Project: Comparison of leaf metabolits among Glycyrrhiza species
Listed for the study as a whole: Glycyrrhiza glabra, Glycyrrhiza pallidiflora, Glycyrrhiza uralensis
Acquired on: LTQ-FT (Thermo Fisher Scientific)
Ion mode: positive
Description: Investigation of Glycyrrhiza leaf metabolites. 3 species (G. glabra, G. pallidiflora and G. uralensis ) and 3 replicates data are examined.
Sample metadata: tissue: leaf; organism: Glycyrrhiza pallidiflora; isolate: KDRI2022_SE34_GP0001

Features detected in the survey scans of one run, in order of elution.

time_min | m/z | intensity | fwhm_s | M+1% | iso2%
29.44 | 471.090 | 2.6e4 | 6 | - | -
29.44 | 713.157 | 2.4e4 | 10 | - | -
29.46 | 449.094 | 2.1e4 | 10 | - | -
29.50 | 267.566 | 4.8e4 | 8 | - | -
29.53 | 607.308 | 5.0e4 | 10 | 26 | -
29.53 | 492.244 | 4.9e4 | 18 | - | -
29.55 | 611.161 | 3.6e4 | 14 | 45 | -
29.55 | 267.564 | 2.6e4 | 7 | - | -
29.55 | 633.143 | 2.5e4 | 11 | - | -
29.55 | 348.589 | 2.4e4 | 15 | - | -
29.57 | 557.106 | 7.5e4 | 12 | 29 | -
29.57 | 517.134 | 4.2e4 | 9 | 24 | -
29.57 | 328.076 | 4.1e4 | 11 | - | -
29.57 | 499.124 | 2.8e4 | 14 | - | -
29.57 | 267.577 | 2.6e4 | 12 | 42 | -
29.57 | 619.098 | 2.2e4 | 14 | - | -
29.57 | 554.098 | 2.2e4 | 9 | - | -
29.60 | 235.181 | 9.6e4 | 5 | - | -
29.60 | 267.573 | 8.4e4 | 12 | 18 | -
29.60 | 267.571 | 6.3e4 | 12 | 24 | -
29.60 | 1069.254 | 4.6e4 | 8 | 34 | -
29.60 | 821.188 | 4.3e4 | 8 | 97 | -
29.60 | 1069.207 | 3.8e4 | 8 | 46 | -
29.60 | 1091.188 | 3.0e4 | 11 | 66 | -
29.60 | 1031.338 | 2.6e4 | 9 | 49 | -
29.60 | 1091.236 | 2.6e4 | 9 | - | -
29.60 | 278.564 | 2.3e4 | 8 | - | -
29.62 | 267.575 | 6.4e4 | 11 | 17 | -
29.62 | 1143.419 | 2.9e4 | 12 | 69 | -
29.62 | 268.069 | 2.3e4 | 8 | - | -
29.66 | 640.318 | 4.6e4 | 11 | 55 | -
29.66 | 645.273 | 4.1e4 | 11 | 44 | -
29.66 | 411.199 | 3.1e4 | 5 | - | -
29.69 | 727.173 | 5.9e4 | 8 | - | -
29.69 | 749.155 | 2.1e4 | 8 | - | -
29.71 | 651.156 | 2.1e4 | 8 | 40 | -
29.73 | 406.244 | 4.6e4 | 10 | 18 | -
29.73 | 410.202 | 3.1e4 | 4 | - | -
29.73 | 591.205 | 2.1e4 | 10 | - | -
29.76 | 415.157 | 2.6e4 | 4 | - | -
